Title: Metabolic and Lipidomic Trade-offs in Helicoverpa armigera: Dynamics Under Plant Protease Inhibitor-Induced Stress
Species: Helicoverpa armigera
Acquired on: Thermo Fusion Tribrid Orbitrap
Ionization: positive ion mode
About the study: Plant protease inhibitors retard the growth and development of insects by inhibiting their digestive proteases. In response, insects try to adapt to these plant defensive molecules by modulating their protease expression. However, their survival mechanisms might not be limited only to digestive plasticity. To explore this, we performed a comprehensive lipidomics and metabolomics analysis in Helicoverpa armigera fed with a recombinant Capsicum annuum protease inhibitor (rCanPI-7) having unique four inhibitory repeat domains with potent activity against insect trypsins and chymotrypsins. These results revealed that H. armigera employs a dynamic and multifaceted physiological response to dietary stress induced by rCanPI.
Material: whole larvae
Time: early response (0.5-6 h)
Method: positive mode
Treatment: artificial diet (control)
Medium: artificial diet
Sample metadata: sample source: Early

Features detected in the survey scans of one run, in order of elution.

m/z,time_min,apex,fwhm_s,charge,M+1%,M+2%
516.2982,0.58,7.7e4,8,-,-,-
536.2150,0.58,7.5e4,8,-,-,-
357.1365,0.58,7.2e4,8,-,-,-
286.1489,0.58,7.2e4,8,-,-,-
760.4307,0.58,7.1e4,10,-,-,-
560.3243,0.58,7.1e4,8,-,-,-
487.1626,0.58,6.7e4,6,-,-,-
302.1940,0.58,6.7e4,8,-,-,-
282.1125,0.58,6.6e4,7,-,-,-
254.1118,0.58,6.4e4,7,-,-,-
604.3503,0.58,6.4e4,8,-,-,-
696.4342,0.58,6.2e4,7,-,-,-
607.3780,0.58,6.2e4,8,-,-,-
498.3001,0.58,6.0e4,7,-,-,-
314.1688,0.58,5.9e4,7,-,-,-
666.4140,0.58,5.6e4,7,-,-,-
428.2465,0.58,5.5e4,10,-,-,-
298.1264,0.58,5.5e4,10,-,-,-
294.1429,0.58,5.5e4,8,-,-,-
640.4348,0.58,5.3e4,8,-,-,-
648.3769,0.58,5.1e4,7,-,-,-
273.1425,0.58,5.1e4,7,-,-,-
740.4598,0.58,4.7e4,7,-,-,-
324.1054,0.58,4.7e4,12,-,-,-
640.4110,0.58,4.6e4,7,-,-,-
265.1099,0.61,7.0e5,11,1,12,-
283.1731,0.61,5.2e5,11,1,14,-
381.0767,0.61,5.0e5,7,1,15,-
282.0466,0.61,3.8e5,9,-,-,-
261.1290,0.61,3.5e5,9,1,15,-
557.1443,0.61,3.1e5,7,1,21,-
280.0900,0.61,3.0e5,10,-,-,-
307.0417,0.61,2.7e5,7,-,-,-
388.2514,0.61,2.4e5,12,1,17,-
432.2774,0.61,2.3e5,12,-,-,-
344.2254,0.61,2.2e5,11,-,-,-
395.0923,0.61,2.0e5,7,-,-,-
476.3034,0.61,2.0e5,10,1,21,-
279.1319,0.61,2.0e5,10,-,-,-
300.1996,0.61,1.9e5,11,-,-,-
322.0525,0.61,1.7e5,9,-,-,-
520.3292,0.61,1.6e5,10,-,-,-
543.1287,0.61,1.6e5,7,-,-,-
515.1129,0.61,1.5e5,9,-,-,-
273.0464,0.61,1.5e5,7,-,-,-
327.1990,0.61,1.5e5,11,-,-,-
474.2151,0.61,1.4e5,7,-,-,-
260.0512,0.61,1.3e5,9,-,-,-
239.1472,0.61,1.3e5,13,-,-,-
336.0681,0.61,9.5e4,7,-,-,-
288.1897,0.61,9.0e4,13,-,-,-
403.1948,0.61,9.0e4,12,-,-,-
326.2053,0.61,8.2e4,11,-,-,-
472.2726,0.61,8.1e4,10,-,-,-
339.2255,0.61,7.9e4,12,-,-,-
316.2095,0.61,7.7e4,14,-,-,-
332.1418,0.61,7.6e4,10,-,-,-
508.1991,0.61,7.6e4,7,-,-,-
286.1741,0.61,7.4e4,12,-,-,-
636.2675,0.61,7.3e4,8,-,-,-
371.2256,0.61,6.5e4,11,-,-,-
343.1952,0.61,6.3e4,8,-,-,-
358.1948,0.61,6.0e4,8,-,-,-
330.2001,0.61,5.9e4,10,-,-,-
652.4085,0.61,5.7e4,10,-,-,-
272.1586,0.61,5.6e4,10,-,-,-
260.1587,0.61,5.4e4,8,-,-,-
295.1632,0.61,5.2e4,9,-,-,-
608.2508,0.61,5.2e4,7,-,-,-
279.1418,0.61,5.2e4,7,-,-,-
255.1321,0.61,5.0e4,8,-,-,-
270.1905,0.61,5.0e4,8,-,-,-
389.1794,0.61,5.0e4,8,-,-,-
409.1343,0.61,4.8e4,7,-,-,-
285.1325,0.61,4.8e4,10,-,-,-
340.1844,0.61,4.8e4,9,-,-,-
359.2264,0.61,4.7e4,7,-,-,-
314.2052,0.61,4.7e4,11,-,-,-
377.1429,0.64,5.4e5,13,1,20,-
365.1547,0.64,4.3e5,9,-,-,-
263.1371,0.64,3.1e5,11,1,18,-
409.1807,0.64,3.1e5,7,-,-,-
425.1080,0.64,3.1e5,11,1,23,-
348.1156,0.64,2.9e5,9,-,-,-
453.2066,0.64,2.4e5,9,-,-,-
257.9911,0.64,2.2e5,7,-,-,-
497.2326,0.64,2.0e5,7,-,-,-
415.0986,0.64,1.9e5,9,-,-,-
273.1192,0.64,1.9e5,5,-,-,-
371.2375,0.64,1.9e5,7,-,-,-
480.2782,0.64,1.5e5,13,1,21,-
541.2587,0.64,1.4e5,7,-,-,-
255.2161,0.64,1.1e5,7,-,-,-
269.1589,0.64,1.0e5,13,-,-,-
412.2067,0.64,1.0e5,9,-,-,-
401.2843,0.64,9.7e4,11,-,-,-
585.2846,0.64,9.5e4,7,-,-,-
437.1791,0.64,9.2e4,12,-,-,-
222.9866,0.64,9.1e4,7,-,-,-
317.0974,0.64,8.8e4,11,-,-,-
